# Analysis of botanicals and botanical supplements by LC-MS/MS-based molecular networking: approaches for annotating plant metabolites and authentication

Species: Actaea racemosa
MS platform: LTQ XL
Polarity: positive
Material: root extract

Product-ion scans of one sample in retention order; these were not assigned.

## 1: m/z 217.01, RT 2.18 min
129.95:47 171.02:176 189.00:999 199.02:106

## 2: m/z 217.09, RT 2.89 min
129.89:68 171.08:173 189.02:999 198.98:131

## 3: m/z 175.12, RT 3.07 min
59.73:448 69.83:88 111.93:85 113.97:54 114.93:41
115.98:590 130.04:378 139.91:55 157.03:685 157.93:999
175.07:66

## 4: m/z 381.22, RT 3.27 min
129.09:55 200.87:999 201.53:67 219.11:806 240.24:127
272.43:53 284.46:99 321.09:212 322.24:90 335.54:51
338.12:58 351.50:171 361.43:57 363.45:110

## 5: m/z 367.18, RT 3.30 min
184.95:557 185.98:142 187.09:439 203.03:777 204.02:212
205.08:999 247.05:41 277.18:185 285.50:41 307.10:136
311.12:42 336.96:56 349.08:176

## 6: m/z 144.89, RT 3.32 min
68.66:44 84.72:134 96.90:113 98.95:131 103.82:68
126.99:999 145.07:96

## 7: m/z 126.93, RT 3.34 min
54.76:52 68.80:746 70.88:53 80.85:70 84.86:32
96.94:104 98.89:617 108.84:999 126.79:286

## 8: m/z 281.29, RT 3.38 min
182.02:59 191.11:707 199.98:999 200.61:110 263.08:136
265.04:44 272.18:362

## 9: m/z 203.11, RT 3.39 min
105.04:63 113.00:294 121.02:139 134.98:62 142.94:341
147.16:190 156.87:76 161.08:990 173.08:111 174.94:544
182.07:338 183.02:512 185.04:999 203.33:102

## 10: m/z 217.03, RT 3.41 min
129.89:82 171.00:162 186.94:60 189.05:999 199.06:181

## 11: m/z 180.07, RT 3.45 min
136.89:161 144.87:104 162.99:999

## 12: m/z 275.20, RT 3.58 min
135.01:112 143.01:263 175.27:146 203.95:106 215.98:330
217.12:999 219.30:398 231.97:142 233.28:146 234.06:507
247.26:274 248.41:142 257.17:601 275.31:257

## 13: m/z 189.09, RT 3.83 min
57.75:145 69.86:74 71.88:36 89.80:128 101.86:999
113.82:50 115.92:54 132.96:40 143.01:117 144.97:259
145.98:56 161.00:49 170.98:230

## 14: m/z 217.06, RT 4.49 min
129.91:79 170.89:152 188.94:999 199.01:174

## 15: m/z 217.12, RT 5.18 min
129.94:92 171.00:125 189.10:999 199.11:118

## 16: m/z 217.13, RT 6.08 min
130.02:63 171.09:181 189.02:999 199.02:160

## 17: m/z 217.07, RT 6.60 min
130.06:91 171.02:198 189.01:999 199.06:142

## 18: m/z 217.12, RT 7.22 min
129.91:72 171.01:181 189.13:999 199.04:182

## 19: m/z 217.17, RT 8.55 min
129.99:74 171.02:154 189.05:999 199.08:162

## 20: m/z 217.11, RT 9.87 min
129.97:85 171.02:173 188.98:999 199.10:150

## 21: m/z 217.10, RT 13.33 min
129.92:36 170.91:149 188.94:999 199.11:101

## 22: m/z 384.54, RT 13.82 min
177.35:669 299.32:229 309.32:265 327.57:376 339.89:999
342.95:182 346.01:281 352.27:487 353.18:363 354.99:429
356.16:335 362.22:386 366.47:787 374.92:292

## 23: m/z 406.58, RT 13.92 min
177.12:149 199.05:116 235.01:98 243.29:169 287.12:150
302.44:87 344.37:162 349.36:999 360.47:86 362.03:365
368.11:190 388.45:314 389.13:137 400.72:135

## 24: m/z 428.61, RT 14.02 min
133.05:233 199.12:273 202.73:241 221.01:608 242.88:468
255.29:280 341.09:999 358.99:254 368.93:429 384.56:454
398.36:217 410.29:389 411.32:617 413.38:281

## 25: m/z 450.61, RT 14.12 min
243.14:116 331.39:162 336.05:112 345.00:108 379.21:167
391.17:174 393.42:999 404.37:181 409.13:377 421.30:160
429.19:249 430.85:133 432.35:152 435.74:137

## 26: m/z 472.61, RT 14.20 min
199.13:999 221.38:343 232.88:851 238.99:331 265.30:335
295.12:316 328.85:535 346.97:522 361.25:526 428.52:853
451.38:756 455.43:374 457.26:754 472.34:421

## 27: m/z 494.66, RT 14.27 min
177.25:346 220.97:463 375.17:541 392.01:365 409.13:279
422.39:282 437.41:999 453.04:412 459.40:352 464.83:430
472.51:553 473.64:292 474.68:990 480.05:384

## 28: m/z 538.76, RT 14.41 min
180.53:176 281.22:338 283.04:205 308.02:221 323.19:204
326.55:273 465.16:157 481.42:560 482.39:185 505.14:136
520.35:709 521.07:999 523.83:170 538.60:782

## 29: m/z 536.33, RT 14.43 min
210.16:51 232.10:85 254.10:173 276.36:163 281.11:59
298.13:122 324.21:187 341.45:45 483.45:81 503.08:49
505.63:53 518.36:494 519.10:49 527.60:999

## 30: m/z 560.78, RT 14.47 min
256.20:138 309.47:267 498.39:156 502.40:166 506.41:159
516.13:199 525.64:390 531.12:182 532.92:213 540.23:132
542.44:131 543.45:294 551.81:232 560.65:999

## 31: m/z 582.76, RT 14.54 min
232.22:85 415.48:54 428.27:56 463.79:59 525.55:353
532.30:107 538.60:170 539.30:51 547.35:109 562.67:232
563.76:77 565.27:118 566.20:56 582.58:999

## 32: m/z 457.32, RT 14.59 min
313.30:51 339.32:999 340.24:90 365.30:943 366.14:124
381.47:37 383.31:885 384.30:164 397.30:39 439.28:565
440.20:94 457.45:151

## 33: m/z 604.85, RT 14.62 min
221.25:34 354.32:41 437.44:56 529.69:39 541.41:126
543.70:65 558.50:37 560.84:69 565.12:25 569.39:149
583.69:153 586.90:56 592.73:45 604.65:999

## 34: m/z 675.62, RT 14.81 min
525.62:658 541.44:287 542.56:212 543.59:348 544.35:123
547.34:195 559.56:950 560.64:433 613.14:135 615.75:165
651.46:169 657.70:761 658.77:286 675.64:999

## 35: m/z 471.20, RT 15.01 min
177.24:43 198.98:258 205.05:206 217.05:74 249.05:31
277.03:312 295.12:999 386.08:34 453.16:167

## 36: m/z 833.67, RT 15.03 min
641.71:30 755.74:385 773.76:626 815.67:999 833.69:46

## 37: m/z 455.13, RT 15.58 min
177.04:51 189.05:129 199.08:837 217.14:141 233.07:88
261.11:302 279.20:999 437.29:179

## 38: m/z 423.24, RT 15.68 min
177.05:237 199.14:999 202.97:40 217.16:61 229.09:325
247.07:132 351.20:116 361.18:75 379.19:852 405.33:40

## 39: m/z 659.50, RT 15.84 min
413.38:87 495.17:73 509.63:460 510.61:100 525.05:60
527.67:285 543.48:999 544.69:128 561.22:63 569.80:133
617.54:138 629.80:79 641.58:556 659.58:548

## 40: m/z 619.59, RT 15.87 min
245.18:103 311.41:95 379.38:252 397.44:524 415.34:136
433.48:697 451.42:999 461.45:137 469.57:111 487.59:178
529.45:691 543.63:103 583.50:397 601.57:174

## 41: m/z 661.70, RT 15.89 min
379.43:154 451.37:143 510.35:153 511.59:465 526.85:148
528.77:203 529.52:160 543.58:200 544.73:352 545.41:865
571.63:160 602.06:543 643.61:473 661.57:999

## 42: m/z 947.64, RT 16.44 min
621.73:43 663.71:120 707.65:137 711.63:32 767.34:41
843.74:349 887.68:455 903.78:999

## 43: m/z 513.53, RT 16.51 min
259.22:33 285.34:34 311.29:33 325.15:37 327.61:39
353.48:51 363.48:70 381.36:118 399.40:70 417.42:104
435.38:571 453.43:999 477.52:37 495.47:791

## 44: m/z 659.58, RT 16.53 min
363.42:67 509.44:201 527.52:55 543.36:566 544.48:195
586.00:84 587.58:91 599.65:90 601.48:83 617.46:56
623.42:94 641.66:999 642.69:65 659.74:574

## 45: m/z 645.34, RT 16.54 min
379.12:54 417.50:68 435.53:462 453.52:406 483.78:55
495.52:180 513.45:87 531.40:51 567.33:81 575.46:122
585.57:999 586.72:295 601.45:145 627.53:72

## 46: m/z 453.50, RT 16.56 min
257.16:35 337.41:37 339.40:41 351.39:50 363.33:36
365.57:69 379.21:35 381.42:124 383.45:67 389.59:42
407.60:82 417.51:245 425.52:45 435.52:999

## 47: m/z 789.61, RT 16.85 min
625.63:63 643.67:40 667.62:31 685.57:227 703.64:493
727.66:46 729.68:51 745.68:999

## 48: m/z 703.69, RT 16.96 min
571.48:58 625.63:65 643.60:258 644.59:31 645.63:140
685.64:999 686.70:64

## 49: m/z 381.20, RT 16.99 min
187.10:256 211.70:310 216.96:180 244.25:177 278.19:169
287.67:159 293.50:166 314.06:242 319.50:200 321.29:543
345.39:191 360.10:246 362.65:161 363.29:999

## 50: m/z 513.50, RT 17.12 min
259.19:41 363.45:41 381.38:85 399.41:84 417.54:119
435.41:667 453.47:999 495.43:633

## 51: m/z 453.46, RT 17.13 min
197.15:49 257.19:55 291.28:50 337.46:50 351.28:58
363.50:52 365.41:60 381.38:173 383.42:79 389.55:50
407.55:116 417.41:166 425.59:90 435.45:999

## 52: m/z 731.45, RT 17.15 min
345.62:67 399.58:159 417.43:124 435.48:552 453.45:257
495.57:259 513.62:147 571.89:63 627.54:135 653.64:335
671.61:999 672.69:108 687.72:250 713.65:209

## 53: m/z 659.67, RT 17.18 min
527.39:70 543.40:225 544.65:66 601.44:48 641.57:999
642.72:87 659.57:109

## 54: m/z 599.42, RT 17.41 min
337.24:30 379.31:33 395.38:30 431.45:158 435.52:58
449.38:999 467.45:261 495.34:52 539.52:47 581.48:172

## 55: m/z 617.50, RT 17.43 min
227.14:93 291.36:141 293.34:151 309.34:107 349.45:87
395.52:111 431.46:180 443.30:114 449.57:618 467.45:999
469.48:266 485.53:167 581.56:168 599.55:545

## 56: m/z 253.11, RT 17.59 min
125.14:42 136.99:61 183.02:51 193.21:93 195.05:175
197.08:61 211.11:41 212.01:45 221.35:64 225.26:180
232.73:54 234.86:186 238.12:999 243.85:32

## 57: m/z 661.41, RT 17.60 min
273.20:104 433.49:139 435.70:40 451.58:281 469.38:197
499.41:61 555.87:50 583.64:152 601.53:291 602.73:61
617.68:60 625.56:100 626.18:41 643.63:999

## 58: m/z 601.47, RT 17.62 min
273.12:34 293.41:33 339.51:57 351.39:43 381.33:30
415.48:33 433.45:262 451.40:999 469.49:489 547.64:33
565.46:85 583.59:360

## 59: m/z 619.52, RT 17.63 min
397.25:39 415.54:39 443.49:39 451.51:679 469.49:999
471.44:43 487.50:179 547.52:48 565.65:48 583.53:112
601.48:672

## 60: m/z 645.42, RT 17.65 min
267.23:39 317.57:38 361.41:46 381.48:42 407.46:41
417.50:382 435.46:568 453.52:128 477.56:148 495.49:284
567.52:40 585.55:999 586.57:61 627.56:208
